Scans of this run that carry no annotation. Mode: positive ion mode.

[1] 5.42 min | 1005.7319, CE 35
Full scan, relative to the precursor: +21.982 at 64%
558.3264 = 100
987.7236 = 22
449.6855 = 19
920.6339 = 17
801.2104 = 16
556.3112 = 16
540.3165 = 15
370.9761 = 15
168.9685 = 15
112.0758 = 15
331.2338 = 13
159.8147 = 13
146.8432 = 12
143.0004 = 11
107.0188 = 9
104.0891 = 8

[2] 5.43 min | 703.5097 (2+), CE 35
184.0738 = 100
705.5566 = 25
173.4608 = 19
133.0860 = 3
687.5449 = 3
177.1126 = 2
456.2552 = 2
1385.5608 = 2
220.5717 = 2
1247.9550 = 2
195.8261 = 1
125.0001 = 1
219.3915 = 1
413.8875 = 1
296.0169 = 1
174.2294 = 1
134.3737 = 1

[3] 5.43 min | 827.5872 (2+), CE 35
567.5530 = 100
173.4562 = 84
173.4657 = 60
147.3540 = 48
147.3637 = 39
827.5778 = 36
147.3730 = 25
602.3793 = 23
184.0735 = 23
288.2905 = 23
147.3431 = 22
604.1626 = 22
147.3927 = 22
566.5540 = 21
250.1062 = 21
655.4396 = 20
145.4939 = 18
398.1430 = 18
152.0800 = 18
149.1817 = 15

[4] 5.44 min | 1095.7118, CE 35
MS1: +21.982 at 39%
596.3088 = 100
120.0808 = 43
578.2982 = 36
1095.7098 = 23
207.1131 = 13
318.1450 = 12
431.2299 = 12
403.2340 = 8
657.9135 = 7
278.9908 = 7
1075.8806 = 7
331.1051 = 7
471.8387 = 7
560.2863 = 7
554.9712 = 7
212.1478 = 6
354.1810 = 6
172.0765 = 6
140.0562 = 5
216.7706 = 5
134.0112 = 5
181.0794 = 5

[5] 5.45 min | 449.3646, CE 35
89.0597 = 100
449.3615 = 44
417.4230 = 39
402.8639 = 34
102.0486 = 34
141.8750 = 32
99.8804 = 31
292.1878 = 30
245.8646 = 30
283.2503 = 30
219.9754 = 29

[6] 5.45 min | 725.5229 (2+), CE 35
538.4921 = 100
173.4624 = 37
133.0860 = 13
668.4592 = 10
537.4875 = 9
727.5482 = 9
544.4708 = 6
1038.8274 = 6
177.1129 = 5
919.2759 = 5
403.5337 = 5
356.4915 = 5
325.0567 = 5
370.8716 = 5
474.3506 = 5
1055.3733 = 5
277.7203 = 4
212.1189 = 4
1114.4094 = 4
593.0759 = 4
140.7095 = 4
490.7301 = 4
500.5152 = 4
267.2113 = 4
171.3192 = 4
566.9875 = 4
216.8974 = 4
156.6405 = 4
147.8236 = 4
178.6038 = 4
140.7161 = 4
165.3790 = 4
172.0208 = 3
164.8914 = 3
135.4393 = 3

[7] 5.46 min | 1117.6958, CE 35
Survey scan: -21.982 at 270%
1117.6951 = 100
970.6241 = 13
710.4907 = 7
857.5425 = 5
1008.2511 = 3
918.1260 = 3
297.7654 = 3
583.3946 = 3
119.0655 = 3
271.8253 = 3
124.8684 = 3
157.9542 = 3
147.0930 = 2
130.0913 = 2

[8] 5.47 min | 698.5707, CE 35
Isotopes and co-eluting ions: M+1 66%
698.5753 = 100
115.0876 = 30
116.0715 = 16
133.0981 = 8
116.0669 = 7
308.2601 = 5
89.0601 = 5
635.4798 = 5
252.7952 = 4
427.0451 = 4
484.4883 = 4
83.9547 = 4
203.7842 = 4
108.0934 = 4
254.0059 = 4

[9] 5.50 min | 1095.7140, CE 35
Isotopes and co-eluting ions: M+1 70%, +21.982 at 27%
596.3090 = 100
120.0808 = 37
578.2980 = 36
1095.7100 = 29
431.2298 = 14
318.1460 = 12
1092.9274 = 9
354.1800 = 9
859.7376 = 8
520.4961 = 8
601.9039 = 7
217.0976 = 7
451.9827 = 7
167.9999 = 6
314.9595 = 6
290.2432 = 6
176.1703 = 6
147.8405 = 6

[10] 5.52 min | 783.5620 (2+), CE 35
173.4590 = 100
173.4688 = 15
133.0863 = 11
1510.4414 = 9
392.6004 = 9
559.4752 = 8
163.5562 = 8
450.8293 = 8
723.4955 = 8
442.3931 = 7
308.6733 = 7
202.8907 = 7
196.4834 = 7

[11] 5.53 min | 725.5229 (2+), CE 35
133.0861 = 100
173.4611 = 72
177.1125 = 44
537.4890 = 33
221.1388 = 28
341.3431 = 16
353.2182 = 13
309.1907 = 12
725.5211 = 11
385.3697 = 11
131.0705 = 11
872.5446 = 11
175.0967 = 11
1081.7983 = 10
297.3166 = 10
916.5712 = 9
717.0123 = 9
960.5894 = 9
828.5114 = 8
1212.8857 = 8
1124.8248 = 8
243.1512 = 8
134.0893 = 8
1256.9027 = 8
199.1265 = 8
1301.9364 = 7
1168.8448 = 7
717.5095 = 7
265.1649 = 7
1004.6234 = 7
124.0809 = 7
712.4351 = 6
229.6524 = 6
612.0442 = 6
948.7253 = 6
155.0991 = 6

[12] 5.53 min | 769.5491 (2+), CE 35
133.0861 = 100
177.1125 = 47
173.4607 = 47
221.1388 = 31
656.4973 = 28
147.3575 = 20
341.3435 = 19
543.4109 = 19
199.1251 = 12
397.2450 = 12
635.3967 = 11
916.5723 = 11
283.1767 = 10
1168.8602 = 10
353.2170 = 10
229.6516 = 10
147.3772 = 10
147.3675 = 9
175.0968 = 9
385.3699 = 9
1301.9391 = 9
572.0629 = 8
131.0704 = 8
422.2072 = 8
147.3959 = 8
1291.5403 = 7
147.3470 = 7
551.8781 = 7
275.3668 = 7
1114.1128 = 7
386.3710 = 7
251.6646 = 7
161.1176 = 6
205.2859 = 6
250.4774 = 6
217.4552 = 6

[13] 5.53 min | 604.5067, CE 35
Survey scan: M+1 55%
604.5062 = 100
586.4950 = 4
366.2691 = 3
348.2576 = 3
177.1274 = 2
257.9199 = 1
97.9555 = 1
89.0597 = 1
221.0245 = 1

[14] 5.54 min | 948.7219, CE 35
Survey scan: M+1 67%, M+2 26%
751.9698 = 100
242.2856 = 99
912.9930 = 98
422.4023 = 87
716.7820 = 85
119.0710 = 63
133.0860 = 58
106.8690 = 50
103.8844 = 47

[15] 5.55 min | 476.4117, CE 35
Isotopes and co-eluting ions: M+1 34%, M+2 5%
433.3601 = 100
167.0704 = 20
168.0739 = 18
432.3573 = 17
169.0758 = 5
151.0755 = 5
207.1022 = 4
415.3491 = 4
433.3945 = 4
71.0856 = 4
208.1053 = 4
165.0909 = 3
152.0788 = 3
222.1208 = 3
89.0597 = 3
83.0857 = 3
193.0863 = 3
95.0857 = 3
204.1102 = 2
85.1013 = 2
192.1106 = 2
194.0902 = 2
167.0948 = 2
405.3663 = 2
223.1231 = 2
137.0595 = 2
178.0953 = 2
189.0912 = 2
166.0583 = 2
305.2931 = 2
218.1257 = 2
319.8591 = 2
395.6902 = 2
370.7257 = 2
468.0543 = 2
189.1280 = 2

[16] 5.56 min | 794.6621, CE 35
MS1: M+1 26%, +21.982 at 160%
86.0965 = 100
749.6054 = 80
245.1866 = 66
246.1898 = 57
636.5252 = 46
476.4306 = 40
635.5190 = 31
721.6094 = 26
87.0998 = 25
711.4248 = 24
289.2110 = 24
765.9793 = 24
731.1248 = 24
352.4272 = 23
408.7781 = 22
256.7399 = 21
174.9501 = 21
300.2021 = 20
126.1081 = 20
159.0522 = 18
124.0036 = 17
119.0236 = 16
86.0990 = 15

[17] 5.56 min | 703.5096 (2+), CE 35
184.0737 = 100
173.4614 = 70
705.5519 = 46
133.0861 = 19
705.6180 = 9
1029.2605 = 8
266.0393 = 7
289.1981 = 7
500.3888 = 7
302.1445 = 7
336.1678 = 7
362.9490 = 7
644.5867 = 7
265.0384 = 6
138.5483 = 6
126.9112 = 6
171.0190 = 5
148.5991 = 5
129.8654 = 5
149.8640 = 5
124.8445 = 5

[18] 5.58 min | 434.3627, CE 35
434.3634 = 100
168.0737 = 46
169.0757 = 25
170.0775 = 19
167.0705 = 18
180.0737 = 15
386.1016 = 14
88.9913 = 14
73.0379 = 12

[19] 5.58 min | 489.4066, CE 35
165.0914 = 100
133.0862 = 53
164.9211 = 47
89.0600 = 45
489.4058 = 43
173.8472 = 42
190.0122 = 37
103.9728 = 36
123.8760 = 35
212.0735 = 34
183.1588 = 33
458.3683 = 33
72.9150 = 32

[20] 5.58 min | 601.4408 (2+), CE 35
173.4598 = 100
603.5848 = 64
133.0861 = 54
147.3594 = 38
147.3496 = 23
147.3700 = 18
147.3400 = 18
177.1125 = 17
313.2274 = 17
147.3314 = 17
178.1161 = 16
147.3797 = 15
524.0467 = 15
417.2615 = 15
179.2663 = 14
134.0892 = 13
622.9140 = 13
161.7734 = 13
286.8494 = 13
128.0799 = 12
269.2841 = 12
311.6488 = 11
152.5475 = 11
211.4580 = 11
140.6545 = 11
229.0903 = 11
176.4469 = 11
147.3203 = 11
183.0494 = 11
183.7028 = 10
148.5188 = 10
147.3882 = 10
116.3435 = 10
129.1319 = 9
136.0815 = 9
118.0944 = 8

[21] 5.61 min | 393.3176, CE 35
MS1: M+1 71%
393.3170 = 100
268.1826 = 43
69.0699 = 20
253.1595 = 10

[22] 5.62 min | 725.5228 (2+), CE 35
537.4890 = 100
133.0860 = 43
173.4638 = 41
177.1124 = 19
173.4544 = 17
538.4908 = 14
221.1390 = 13
918.5534 = 10
842.1302 = 10
232.7385 = 9
134.0895 = 8
299.4388 = 8
155.2114 = 7
170.5994 = 7

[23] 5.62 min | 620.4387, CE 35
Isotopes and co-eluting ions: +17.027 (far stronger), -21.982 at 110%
620.4430 = 100
133.0859 = 38
603.4109 = 35
89.0598 = 32
227.2006 = 30
233.1900 = 26
277.2173 = 18
87.0442 = 16
491.2891 = 15
177.1122 = 13
165.0910 = 13
139.9351 = 12
119.0814 = 11
507.1261 = 11
251.1212 = 10
168.8932 = 10
289.2135 = 10
121.0570 = 10
139.9659 = 10
178.9426 = 10

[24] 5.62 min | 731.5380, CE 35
184.0750 = 100
133.0871 = 32
89.0601 = 30
292.1296 = 16
86.0436 = 15
270.2593 = 14

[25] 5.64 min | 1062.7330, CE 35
597.3130 = 100
596.3114 = 81
396.6803 = 61
393.7798 = 59
591.5637 = 58
284.2259 = 55
472.6797 = 52
459.3005 = 49
204.8033 = 47
235.0101 = 44
116.1309 = 43
120.0811 = 35
131.0871 = 33
114.8459 = 32
122.0766 = 32
104.9442 = 27

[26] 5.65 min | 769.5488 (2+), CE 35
133.0860 = 100
173.4641 = 86
177.1123 = 53
173.4548 = 40
221.1388 = 30
769.5570 = 28
385.3690 = 19
1212.8680 = 18
341.3417 = 15
309.1917 = 14
1092.6719 = 13
1257.9111 = 13
243.1520 = 12
762.0345 = 12
1136.6919 = 11
1080.7991 = 11
781.4265 = 10
212.8522 = 10
477.7969 = 10
595.4334 = 10
406.2398 = 10
161.1178 = 10
567.6561 = 10
183.1108 = 8
213.1986 = 8
252.1970 = 8
178.1157 = 8
136.3521 = 7

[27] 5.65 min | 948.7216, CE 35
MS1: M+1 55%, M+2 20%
133.0859 = 100
429.8276 = 55
409.9425 = 54
937.0118 = 47
558.9926 = 46
892.1663 = 46
329.1533 = 45
342.9919 = 44
279.0117 = 42
152.9427 = 34
170.8928 = 34
125.0153 = 32
104.0087 = 25

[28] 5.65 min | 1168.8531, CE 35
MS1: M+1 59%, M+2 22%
133.0860 = 100
1081.5884 = 81
422.4481 = 80
283.1061 = 72
188.9167 = 67
391.7218 = 64
134.1107 = 57

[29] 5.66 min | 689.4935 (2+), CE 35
173.4567 = 100
133.0860 = 50
173.4663 = 34
177.1127 = 26
691.5262 = 19
221.1387 = 16
134.0894 = 15
199.1256 = 15
673.4996 = 14
184.0739 = 13
1211.5812 = 13
328.4009 = 12
613.1257 = 12
288.4909 = 12
346.6418 = 12
574.0081 = 12
530.4232 = 12
235.7085 = 11
404.1322 = 11
228.9008 = 11
172.0293 = 10
211.6327 = 10
166.0997 = 9
133.6663 = 9
162.0739 = 9
142.1120 = 9
132.5233 = 8
128.5234 = 8
124.0807 = 8
128.1079 = 8

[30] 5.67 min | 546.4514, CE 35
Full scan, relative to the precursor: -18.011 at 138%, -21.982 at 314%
546.4506 = 100
368.3335 = 11
492.8344 = 7
80.9366 = 7
392.8897 = 7
94.8676 = 7
352.0648 = 7
252.2704 = 7
244.9008 = 7
183.9487 = 7

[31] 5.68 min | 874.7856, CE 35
527.9728 = 100
573.9056 = 99
245.2020 = 99
246.1355 = 89
226.9594 = 85
238.1925 = 80
104.8554 = 75
123.9189 = 71

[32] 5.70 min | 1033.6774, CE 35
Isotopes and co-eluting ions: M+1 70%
582.2919 = 100
159.0922 = 100
684.4734 = 87
274.8544 = 71
886.9307 = 59
888.3055 = 57
120.0809 = 47
225.8602 = 45
170.8234 = 44
187.0864 = 43
151.0399 = 43
160.0268 = 42
100.9140 = 32
106.9437 = 32

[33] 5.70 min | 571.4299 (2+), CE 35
133.0860 = 100
173.4590 = 94
555.4381 = 47
147.3565 = 41
177.1125 = 34
372.2331 = 31
134.0898 = 28
147.3665 = 24
573.5386 = 23
573.3625 = 23
371.2268 = 19
147.3766 = 16
919.0452 = 16
283.1752 = 15
830.1066 = 15
373.2340 = 15
147.3372 = 14
221.1392 = 14
377.8212 = 14
415.2535 = 14
290.2855 = 13
388.1413 = 13
403.5279 = 12
157.5876 = 12
147.3466 = 12
300.3086 = 11
178.1156 = 11
181.3832 = 11
161.3737 = 11
212.6446 = 10
136.5496 = 9
109.4359 = 8
121.2509 = 7

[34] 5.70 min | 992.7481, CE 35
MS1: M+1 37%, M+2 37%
847.3220 = 100
974.5789 = 84
491.1610 = 84
603.4119 = 83
575.7772 = 81
212.1038 = 77
230.7728 = 76
331.7232 = 73
129.1555 = 56
99.0978 = 54
109.1115 = 53
107.9661 = 48

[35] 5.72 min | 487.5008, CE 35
487.5000 = 100
147.8694 = 2
270.0872 = 2
288.9235 = 2
191.2452 = 2
483.2603 = 2

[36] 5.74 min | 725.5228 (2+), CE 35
133.0861 = 100
177.1124 = 58
537.4883 = 58
173.4649 = 47
147.3563 = 42
173.4557 = 35
147.3670 = 24
718.0134 = 21
147.3770 = 18
147.3463 = 17
131.0705 = 17
536.9980 = 16
1050.6511 = 15
1025.1136 = 15
982.8135 = 15
491.2091 = 15
825.2182 = 15
329.9957 = 14
341.3414 = 14
199.1255 = 14
466.4862 = 14
311.5529 = 13
252.2675 = 13
1044.5823 = 13
343.8315 = 13
222.1420 = 13
313.3730 = 13
196.7838 = 12
145.8668 = 12
178.9911 = 12
136.0305 = 12
147.3872 = 11
147.3379 = 10
147.3956 = 10
128.4731 = 10
147.3268 = 9

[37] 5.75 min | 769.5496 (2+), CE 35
133.0860 = 100
173.4633 = 82
177.1125 = 49
221.1392 = 23
173.4542 = 22
761.5385 = 22
341.3422 = 15
229.6525 = 15
748.6960 = 13
1169.8676 = 12
836.9905 = 11
807.1858 = 11
1417.2366 = 10
134.0896 = 10
309.1927 = 10
131.0703 = 10
181.7138 = 9
273.5544 = 9
181.5871 = 9
153.9149 = 9
145.6803 = 9
168.8073 = 8
164.4330 = 8
144.3853 = 8

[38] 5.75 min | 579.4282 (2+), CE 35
173.4642 = 100
133.0860 = 63
173.4546 = 51
177.1121 = 23
357.3379 = 11
221.1385 = 9
777.9124 = 9
625.5018 = 9
321.9977 = 8
493.9666 = 8
487.3683 = 7
199.1262 = 7
117.0911 = 7
561.6405 = 7
191.2751 = 6
132.8646 = 5

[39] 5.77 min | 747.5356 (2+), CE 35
133.0861 = 100
173.4575 = 61
147.3574 = 37
177.1124 = 33
749.5433 = 31
749.0456 = 26
221.1386 = 21
731.5457 = 19
134.0894 = 17
147.3670 = 16
740.5261 = 15
342.3456 = 14
1001.7087 = 14
1154.5077 = 14
147.3760 = 13
1485.4645 = 13
305.8658 = 13
147.3471 = 12
1137.7559 = 12
1412.1010 = 12
826.8369 = 12
936.6684 = 12
944.5827 = 12
502.0715 = 11
466.5444 = 11
147.3365 = 11
206.8947 = 10
174.3914 = 10
147.3285 = 10
154.4633 = 10
157.8148 = 9
130.9769 = 9
135.6241 = 9

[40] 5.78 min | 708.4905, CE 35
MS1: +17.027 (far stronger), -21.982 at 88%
495.2712 = 100
663.4609 = 92
607.3975 = 59
551.3335 = 53
439.2072 = 52
383.1450 = 35
227.2027 = 29
89.0604 = 27
133.0868 = 21
327.0813 = 15
236.1513 = 15
277.2171 = 15
627.5941 = 11
305.2119 = 10
233.1929 = 10
84.0892 = 10
124.9389 = 8

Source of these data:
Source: Homo sapiens
Mass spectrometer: Obitrap ID-X Tribrid
Run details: clinical group: deceased body donor; decomposition stage: Skeletonised; method: reversed-phase C18, positive ESI, lipidomics; time: 219 days post-mortem; material: tibial bone
Dataset: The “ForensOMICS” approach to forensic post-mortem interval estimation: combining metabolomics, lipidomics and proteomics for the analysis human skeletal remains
